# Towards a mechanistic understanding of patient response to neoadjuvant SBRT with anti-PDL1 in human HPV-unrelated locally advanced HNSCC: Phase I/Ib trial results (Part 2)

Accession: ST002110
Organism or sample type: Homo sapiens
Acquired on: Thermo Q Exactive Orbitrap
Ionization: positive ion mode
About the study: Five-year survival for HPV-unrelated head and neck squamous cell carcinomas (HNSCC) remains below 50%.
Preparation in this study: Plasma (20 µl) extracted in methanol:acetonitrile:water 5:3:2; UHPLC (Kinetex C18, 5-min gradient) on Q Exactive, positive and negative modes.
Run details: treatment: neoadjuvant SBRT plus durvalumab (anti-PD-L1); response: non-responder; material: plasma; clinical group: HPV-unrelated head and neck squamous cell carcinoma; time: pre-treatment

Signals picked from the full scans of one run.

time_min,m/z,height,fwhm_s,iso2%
3.97,310.854,2.9e5,9,-
3.97,201.991,2.0e5,13,-
3.97,190.967,1.8e5,8,-
3.97,287.979,1.3e5,13,-
3.97,223.014,1.3e5,10,-
3.97,138.495,1.1e5,4,-
3.97,202.509,1.0e5,5,-
3.97,303.900,9.6e4,9,-
3.97,275.938,9.0e4,8,-
3.97,151.980,7.0e4,3,-
3.97,193.006,6.8e4,3,-
3.97,343.851,5.7e4,3,-
3.98,137.998,3.1e5,7,-
3.98,139.963,3.0e5,10,-
3.98,133.926,2.8e5,11,-
3.98,193.504,2.8e5,8,-
3.98,188.978,2.7e5,19,-
3.98,166.004,2.4e5,12,-
3.98,196.993,2.4e5,18,-
3.98,140.962,2.3e5,8,-
3.98,90.005,2.3e5,9,-
3.98,169.997,2.2e5,18,-
3.98,197.001,2.1e5,12,-
3.98,326.920,1.9e5,5,-
3.98,133.033,1.8e5,5,-
3.98,193.989,1.6e5,16,-
3.98,112.955,1.6e5,1,-
3.98,151.950,1.6e5,13,-
3.98,212.011,1.2e5,11,-
3.98,336.909,9.5e4,12,-
3.98,184.013,9.5e4,3,-
3.98,285.893,9.4e4,9,-
3.98,230.005,7.8e4,3,-
3.98,220.040,6.6e4,2,-
3.98,243.038,6.5e4,5,-
3.98,162.472,6.4e4,4,-
3.98,202.016,5.6e4,2,-
3.98,165.994,1.3e5,6,-
3.98,289.888,1.0e5,9,-
3.98,100.932,9.0e4,5,-
3.98,96.011,8.4e4,8,-
3.98,252.936,7.8e4,9,-
3.98,108.524,7.3e4,6,-
3.98,218.983,5.6e4,4,-
3.99,142.962,1.5e5,10,-
3.99,99.515,8.0e4,4,-
4.00,93.504,2.3e5,3,-
4.00,169.002,1.6e5,18,-
4.00,327.918,1.2e5,9,-
4.00,151.996,1.2e5,19,-
4.00,69.495,1.0e5,2,-
4.00,311.969,8.3e4,7,-
4.00,333.913,7.8e4,6,-
4.00,238.462,7.5e4,2,-
4.00,146.989,5.3e4,2,-
4.00,142.983,1.4e5,11,-
4.00,159.963,7.4e4,4,-
4.00,246.861,6.9e4,3,-
4.01,179.990,8.2e4,9,-
4.01,184.485,7.4e4,13,-
4.01,211.010,5.8e4,3,-
4.01,179.506,1.3e5,3,-
4.01,113.007,1.1e5,8,-
4.01,89.002,8.8e4,7,-
4.01,112.987,6.0e4,3,-
4.02,147.970,2.8e5,11,-
4.02,161.494,2.1e5,8,-
4.02,188.512,1.6e5,8,-
4.02,290.886,1.5e5,12,-
4.02,142.959,1.4e5,10,-
4.02,92.006,1.2e5,7,-
4.02,109.989,1.2e5,1,-
4.02,129.954,8.8e4,12,-
4.02,187.984,8.4e4,9,-
4.02,108.524,6.9e4,5,-
4.02,228.013,5.7e4,4,-
4.02,81.520,2.8e5,6,-
4.02,118.028,1.7e5,2,-
4.02,127.972,1.5e5,14,-
4.02,235.973,1.4e5,4,-
4.02,184.961,1.3e5,14,-
4.02,166.476,1.2e5,5,-
4.02,175.511,1.0e5,4,-
4.02,251.928,9.3e4,9,-
4.02,116.070,5.5e4,2,-
4.03,125.964,2.3e5,15,-
4.03,167.982,1.9e5,16,-
4.03,170.985,1.2e5,7,-
4.03,159.962,8.9e4,10,-
4.03,258.886,8.8e4,10,-
4.03,189.980,8.1e4,9,-
4.03,378.040,7.6e4,6,-
4.03,126.955,2.7e5,16,-
4.03,276.896,1.7e5,14,-
4.03,313.928,1.5e5,8,-
4.03,296.859,1.3e5,5,-
4.03,267.901,1.2e5,15,-
4.03,109.989,1.1e5,12,-
4.03,89.002,8.9e4,3,-
4.03,94.547,8.3e4,12,-
4.03,191.962,7.2e4,8,-
4.03,334.911,6.9e4,4,-
4.03,83.930,6.6e4,4,-
4.03,342.015,5.5e4,15,-
4.03,171.964,4.4e4,4,-
4.04,247.943,1.6e5,11,-
4.04,156.976,9.5e4,6,-
4.04,325.860,7.7e4,9,-
4.04,280.931,6.1e4,6,-
4.04,300.920,6.1e4,2,-
4.04,154.967,2.7e5,7,-
4.04,299.912,2.7e5,12,-
4.04,307.889,9.1e4,7,-
4.04,118.527,8.7e4,7,-
4.04,303.883,8.6e4,11,-
4.04,292.867,8.3e4,3,-
4.04,124.977,7.7e4,10,-
4.05,197.992,3.1e5,17,-
4.05,155.974,1.6e5,18,-
4.05,217.954,1.3e5,11,-
4.05,117.024,1.1e5,11,-
4.05,184.933,8.9e4,10,-
4.05,306.891,8.5e4,13,-
4.05,184.013,7.2e4,8,-
4.05,191.996,6.4e4,6,-
4.05,200.991,2.2e5,16,-
4.05,156.966,2.1e5,16,-
4.05,182.962,1.8e5,15,-
4.05,138.991,1.6e5,8,-
4.05,125.956,1.1e5,9,-
4.05,147.984,9.8e4,15,-
4.05,277.965,9.4e4,8,-
4.05,137.964,6.8e4,11,-
4.05,112.522,4.4e4,3,-
4.06,113.518,1.6e5,2,-
4.06,192.990,1.1e5,16,-
4.06,332.911,7.7e4,11,-
4.06,304.891,3.2e5,14,-
4.06,141.989,1.3e5,6,-
4.06,138.980,9.2e4,8,-
4.06,183.982,8.9e4,4,-
4.06,112.987,7.2e4,2,-
4.06,305.017,5.1e4,12,-
4.07,138.480,2.8e5,10,-
4.07,129.536,1.3e5,3,-
4.07,181.996,1.0e5,9,-
4.07,125.038,6.2e4,7,-
4.08,98.984,1.6e5,29,-
4.08,138.495,4.4e4,4,-
4.08,223.079,4.2e4,1,-
4.08,81.520,2.1e5,8,-
4.08,145.035,1.6e5,24,-
4.08,100.014,1.4e5,3,-
4.08,295.896,1.3e5,15,-
4.08,204.967,8.0e4,21,-
4.09,185.115,1.8e5,14,-
4.09,191.993,1.1e5,14,-
4.09,187.960,6.6e4,11,-
4.09,108.961,6.5e4,6,-
4.09,195.122,4.8e4,3,-
4.09,228.986,8.3e4,10,-
4.09,333.914,7.5e4,4,-
4.09,180.964,7.2e4,7,-
4.09,176.927,6.3e4,10,-
4.09,117.934,6.3e4,2,-
4.09,171.985,6.0e4,2,-
4.09,293.854,5.5e4,3,-
4.10,236.938,8.7e4,16,-
4.10,112.986,4.6e4,5,-
4.10,162.002,1.8e5,15,-
4.10,204.024,1.6e5,11,-
4.10,205.045,1.5e5,13,-
4.10,188.997,1.4e5,17,-
4.10,202.509,1.4e5,6,-
4.10,217.998,1.0e5,18,-
4.10,230.982,9.7e4,8,-
4.10,164.001,7.8e4,13,-
4.10,172.996,7.8e4,12,-
4.10,250.075,5.8e4,4,-
4.10,208.028,5.8e4,8,-
4.10,67.996,5.5e4,3,-
4.10,325.860,5.3e4,4,-
4.10,240.039,5.1e4,2,-
4.10,484.980,4.2e4,4,-
4.11,224.076,3.2e5,13,-
4.11,180.034,6.5e4,13,-
4.11,178.009,6.2e4,6,-
4.11,120.025,1.3e5,2,-
4.11,490.997,5.5e4,3,-
4.11,174.128,4.2e4,2,-
4.12,189.997,1.4e5,18,-
4.12,112.987,6.1e4,5,-
4.12,334.911,4.7e4,4,-
4.12,189.959,2.8e5,17,-
4.12,161.003,1.7e5,16,-
4.12,163.998,1.4e5,16,-
4.12,181.993,5.0e4,6,-
4.12,209.028,4.7e4,5,-
4.12,173.078,4.1e4,3,-
4.12,219.047,4.1e4,3,-
